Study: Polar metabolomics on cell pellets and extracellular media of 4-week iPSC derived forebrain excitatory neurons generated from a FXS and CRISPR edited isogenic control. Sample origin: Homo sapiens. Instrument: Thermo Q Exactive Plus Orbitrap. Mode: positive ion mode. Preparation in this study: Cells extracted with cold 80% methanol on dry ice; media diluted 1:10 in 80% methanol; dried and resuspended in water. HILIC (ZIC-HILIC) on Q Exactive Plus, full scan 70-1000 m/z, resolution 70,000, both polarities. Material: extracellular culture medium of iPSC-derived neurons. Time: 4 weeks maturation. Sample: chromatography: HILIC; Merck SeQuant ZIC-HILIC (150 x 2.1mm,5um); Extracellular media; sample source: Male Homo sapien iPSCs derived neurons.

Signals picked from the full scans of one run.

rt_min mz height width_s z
4.31 178.086 2.7e4 10 -
4.33 118.087 6.5e5 16 -
4.33 222.085 3.5e5 16 1
4.33 287.114 5.0e4 16 -
4.33 87.100 3.7e4 22 -
4.33 167.118 3.6e4 17 -
4.33 133.101 3.1e4 16 -
4.36 133.064 4.5e4 28 -
4.38 251.070 2.2e5 20 -
4.38 264.082 1.4e5 20 -
4.38 212.103 1.1e5 15 -
4.38 261.135 9.5e4 19 -
4.38 127.062 4.2e4 15 -
4.38 203.184 4.0e4 14 -
4.38 76.281 3.7e4 13 -
4.38 119.061 3.0e4 15 -
4.41 202.107 4.2e5 23 1
4.41 184.097 2.1e5 22 -
4.41 221.092 2.0e5 16 -
4.41 134.118 1.8e5 19 -
4.41 327.106 7.4e4 20 -
4.41 708.511 7.2e4 88 -
4.41 176.071 6.4e4 13 -
4.41 324.092 4.2e4 13 -
4.41 288.098 3.7e4 12 -
4.43 88.113 3.4e5 95 -
4.43 328.139 8.5e4 25 -
4.43 560.471 4.6e4 25 -
4.43 445.165 4.2e4 12 -
4.43 369.428 4.0e4 9 -
4.43 531.408 4.0e4 19 -
4.43 183.149 3.7e4 26 -
4.43 97.085 3.6e4 19 -
4.43 314.269 3.3e4 9 -
4.45 206.081 9.3e4 16 -
4.45 172.170 6.0e4 52 -
4.45 189.123 5.1e4 10 -
4.45 130.065 4.6e4 10 -
4.45 123.081 4.2e4 16 -
4.45 258.074 3.9e4 16 -
4.45 229.119 3.5e4 20 -
4.45 211.108 3.1e4 7 -
4.45 156.113 3.1e4 9 -
4.48 164.067 2.4e5 88 -
4.48 164.092 1.2e5 22 -
4.48 135.117 4.0e4 10 -
4.48 223.169 3.8e4 28 -
4.48 234.149 3.8e4 39 -
4.48 192.138 3.5e4 33 -
4.48 369.149 3.3e4 9 -
4.50 126.066 3.2e5 29 -
4.50 227.085 1.9e5 20 -
4.50 265.064 1.2e5 17 -
4.50 152.057 1.1e5 17 -
4.50 212.103 9.5e4 10 -
4.50 163.133 6.5e4 87 -
4.50 382.877 3.9e4 33 -
4.50 168.150 3.4e4 14 -
4.50 182.118 3.4e4 12 -
4.53 290.153 8.4e4 14 -
4.55 123.041 3.1e5 92 -
4.55 90.055 1.4e5 29 -
4.55 178.108 4.7e4 22 -
4.55 186.149 3.9e4 17 -
4.55 212.165 3.4e4 20 -
4.57 114.070 7.2e4 6 -
4.57 152.022 6.7e4 9 -
4.60 136.048 5.3e5 10 -
4.60 115.064 1.8e5 10 -
4.60 250.043 1.2e5 6 -
4.60 227.125 1.2e5 9 -
4.60 279.131 6.4e4 6 -
4.62 258.170 5.8e5 12 -
4.62 146.118 4.6e5 24 -
4.62 267.174 4.3e5 19 -
4.62 184.181 1.6e5 85 -
4.62 291.049 1.2e5 12 -
4.62 198.124 7.5e4 38 -
4.62 137.071 7.1e4 7 -
4.65 209.096 4.3e5 9 -
4.65 267.077 1.9e5 19 -
4.65 261.121 1.1e5 6 -
4.67 114.111 2.2e5 92 -
4.67 244.063 2.2e5 6 -
4.69 298.114 4.3e5 20 -
4.69 224.112 3.9e5 4 -
4.69 159.113 3.6e5 29 -
4.69 190.107 2.8e5 17 -
4.69 215.139 2.1e5 20 -
4.69 182.081 1.9e5 7 -
4.72 237.086 6.4e5 11 -
4.72 120.065 5.1e5 17 -
4.74 77.038 4.3e5 14 -
4.74 320.096 3.1e5 14 -
4.74 260.071 2.9e5 17 -
4.77 294.154 5.0e5 20 -
4.77 194.085 3.8e5 28 -
4.77 404.217 2.2e5 18 -
4.79 106.065 3.1e5 10 -
4.79 97.042 2.6e5 14 -
4.81 387.084 6.0e5 10 -
4.81 462.075 3.7e5 14 -
4.81 146.980 3.5e5 14 -
4.81 394.161 3.2e5 17 -
4.84 518.213 5.1e5 16 -
4.86 409.066 5.5e5 14 -
4.86 470.143 5.0e5 13 -
4.86 120.062 4.8e5 9 -
4.86 92.037 4.3e5 231 -
4.86 120.109 3.3e5 14 -
4.88 103.051 3.7e5 7 -
4.88 92.058 3.5e5 14 -
4.91 279.159 3.2e5 29 -
4.91 244.063 2.4e5 10 -
4.91 584.171 1.6e5 7 -
4.93 144.982 4.8e5 142 -
4.93 388.198 3.4e5 21 -
4.95 110.035 2.4e5 13 -
4.95 144.066 1.6e5 20 -
4.98 141.139 3.1e5 34 -
5.00 136.076 5.0e5 17 -
5.00 160.025 4.0e5 16 -
5.00 149.023 3.2e5 36 -
5.00 125.082 1.9e5 29 -
5.00 119.035 1.5e5 9 -
5.00 145.134 1.4e5 22 -
5.00 199.108 1.3e5 23 -
5.03 228.098 6.2e5 17 -
5.03 96.081 5.3e5 44 -
5.03 428.275 1.9e5 19 -
5.03 266.054 1.6e5 10 -
5.03 110.060 1.5e5 14 -
5.03 108.081 9.2e4 7 -
5.03 87.056 6.5e4 17 -
5.03 124.041 6.1e4 16 -
5.05 122.071 3.3e5 36 -
5.05 140.082 2.9e5 33 -
5.05 386.118 1.5e5 9 -
5.05 226.024 1.1e5 9 -
5.05 421.137 1.0e5 7 -
5.05 148.087 9.7e4 20 -
5.05 398.232 9.1e4 20 -
5.05 204.087 7.7e4 14 -
5.05 150.066 6.6e4 11 -
5.05 290.268 6.6e4 10 -
5.07 181.010 4.7e5 11 -
5.07 455.188 3.0e5 11 -
5.07 164.067 2.4e5 27 -
5.07 113.071 2.4e5 33 -
5.07 101.071 2.3e5 23 -
5.07 152.071 1.8e5 22 -
5.07 187.116 1.6e5 26 -
5.07 201.058 1.3e5 13 -
5.07 250.043 1.1e5 7 -
5.07 115.070 8.3e4 10 -
5.07 198.112 8.3e4 17 -
5.07 96.056 7.5e4 11 -
5.07 117.139 6.0e4 7 -
5.07 326.280 5.0e4 10 -
5.10 111.056 4.8e5 102 -
5.10 137.042 4.6e5 7 -
5.10 123.041 3.7e5 26 -
5.10 253.085 2.8e5 17 -
5.10 101.108 1.6e5 27 -
5.10 169.097 1.4e5 23 -
5.10 163.098 1.4e5 20 -
5.10 173.100 1.3e5 14 -
5.10 89.071 1.1e5 23 -
5.10 340.259 9.3e4 17 -
5.10 708.511 8.9e4 9 -
5.10 180.102 7.8e4 12 -
5.10 183.101 7.2e4 13 -
5.10 168.149 7.1e4 20 -
5.10 164.082 6.1e4 12 -
5.10 142.098 5.9e4 13 -
5.10 154.990 5.8e4 9 -
5.10 144.927 5.7e4 6 -
5.10 99.067 4.4e4 12 -
5.12 129.102 4.0e5 26 -
5.12 128.954 2.2e5 9 -
5.12 275.067 1.4e5 16 -
5.12 163.075 1.3e5 22 -
5.12 220.133 9.6e4 14 -
5.12 262.165 9.4e4 13 -
5.12 405.199 9.2e4 7 -
5.12 82.066 8.8e4 19 -
5.12 158.019 7.1e4 6 -
5.12 83.086 6.7e4 9 -
5.12 236.150 5.6e4 6 -
5.15 139.087 1.4e5 24 -
5.15 216.058 1.0e5 9 -
5.15 297.049 8.3e4 9 -
5.15 154.123 7.7e4 13 -
5.15 105.074 7.6e4 13 -
5.17 112.087 5.9e5 39 -
5.17 200.176 3.5e5 14 -
5.17 87.092 3.0e5 33 -
5.17 89.080 2.5e5 29 -
5.17 136.087 2.2e5 22 -
5.17 253.056 2.2e5 12 -
